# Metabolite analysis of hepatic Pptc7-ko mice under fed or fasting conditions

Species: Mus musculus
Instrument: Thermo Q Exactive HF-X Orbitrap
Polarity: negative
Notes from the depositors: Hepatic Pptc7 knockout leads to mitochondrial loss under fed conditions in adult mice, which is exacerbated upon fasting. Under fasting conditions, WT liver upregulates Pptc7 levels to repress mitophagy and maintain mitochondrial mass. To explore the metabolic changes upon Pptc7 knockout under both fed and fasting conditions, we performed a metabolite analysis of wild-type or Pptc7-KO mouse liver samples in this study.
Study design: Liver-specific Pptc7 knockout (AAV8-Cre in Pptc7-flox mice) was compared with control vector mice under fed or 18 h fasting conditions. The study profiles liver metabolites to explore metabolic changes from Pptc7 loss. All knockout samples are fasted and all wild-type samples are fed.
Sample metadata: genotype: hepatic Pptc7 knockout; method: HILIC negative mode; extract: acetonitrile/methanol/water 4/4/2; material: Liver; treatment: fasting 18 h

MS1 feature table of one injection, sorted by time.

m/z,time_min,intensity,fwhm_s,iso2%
88.039,13.76,7.2e5,10,-
95.979,13.78,1.3e6,27,-
88.039,13.85,6.9e5,80,-
140.985,13.86,1.3e6,3,-
68.013,13.86,6.3e5,25,-
192.042,13.89,8.7e5,7,-
336.898,13.90,2.7e6,504,-
84.950,13.90,1.6e6,26,-
154.875,13.92,1.5e6,3,-
172.809,13.92,1.3e6,4,-
232.693,13.92,7.3e5,4,-
335.902,13.95,7.4e5,437,-
103.039,13.96,1.3e6,69,-
116.024,13.97,1.2e6,102,-
76.969,13.99,1.2e6,13,-
140.985,14.00,1.3e6,16,-
154.966,14.00,8.2e5,29,-
173.000,14.02,6.5e5,10,-
96.969,14.06,2.9e6,18,-
76.969,14.06,1.2e6,4,-
155.035,14.06,8.3e5,18,-
172.998,14.06,7.5e5,15,-
154.875,14.07,1.7e6,3,-
172.809,14.07,1.6e6,3,-
120.037,14.07,1.4e6,95,-
155.125,14.07,1.4e6,3,-
173.103,14.07,1.4e6,3,-
232.693,14.07,8.7e5,3,-
140.907,14.07,8.1e5,3,-
79.956,14.10,1.8e6,3,-
111.946,14.10,8.6e5,3,-
173.000,14.12,6.5e5,5,-
155.125,14.19,1.6e6,8,-
173.103,14.19,1.5e6,8,-
233.152,14.19,8.1e5,7,-
141.123,14.19,6.7e5,8,-
136.935,14.19,6.4e5,14,-
133.013,14.24,1.5e6,86,-
78.958,14.25,2.6e6,10,-
140.985,14.26,1.3e6,6,-
154.966,14.26,8.2e5,15,-
82.953,14.27,4.6e6,117,-
191.019,14.28,6.6e5,169,-
140.985,14.40,1.3e6,10,-
172.915,14.40,7.6e5,34,-
76.968,14.42,9.6e5,2,-
96.969,14.44,2.5e6,9,-
172.917,14.45,6.2e5,10,-
76.969,14.46,1.2e6,10,-
136.935,14.46,6.6e5,23,-
75.008,14.49,6.2e5,30,-
155.035,14.51,8.3e5,15,-
134.046,14.52,1.5e6,22,-
91.029,14.52,1.2e6,13,-
155.129,14.52,7.1e5,7,-
91.029,14.59,1.3e6,7,-
140.985,14.60,1.3e6,12,-
120.037,14.60,1.3e6,54,-
154.966,14.60,8.4e5,21,-
115.039,14.60,6.7e5,107,-
136.990,14.61,2.6e6,71,-
96.969,14.61,2.2e6,11,-
73.028,14.61,1.1e6,172,-
103.039,14.62,1.2e6,2,-
136.990,14.69,2.5e6,12,-
76.969,14.73,1.3e6,11,-
140.985,14.74,1.3e6,5,-
91.029,14.74,1.2e6,4,-
173.000,14.79,6.6e5,5,-
91.029,14.84,1.1e6,3,-
140.985,14.86,1.3e6,10,-
136.990,14.87,2.4e6,3,-
76.969,14.87,1.2e6,5,-
136.935,14.87,6.9e5,23,-
96.969,14.88,2.0e6,6,-
470.885,14.89,9.7e5,77,-
82.953,14.93,4.4e6,34,-
136.990,14.95,2.7e6,41,-
84.950,14.96,1.6e6,40,-
96.969,14.98,1.9e6,9,-
337.898,14.98,6.6e5,272,-
172.998,14.99,7.8e5,30,-
140.985,15.04,1.4e6,6,-
442.866,15.06,6.5e5,86,57
413.824,15.07,1.8e6,340,-
96.969,15.08,2.0e6,12,-
154.966,15.10,9.0e5,17,-
140.985,15.10,1.2e6,6,-
76.969,15.12,1.2e6,15,-
75.008,15.15,6.6e5,30,-
91.029,15.16,1.2e6,30,-
155.036,15.16,8.3e5,23,-
474.841,15.20,7.7e5,117,-
140.985,15.21,1.3e6,4,-
689.713,15.21,7.2e5,157,-
396.864,15.24,9.1e5,359,-
172.914,15.25,6.9e5,7,-
628.746,15.27,3.5e6,203,-
392.907,15.27,2.9e6,500,-
274.880,15.27,2.2e6,452,-
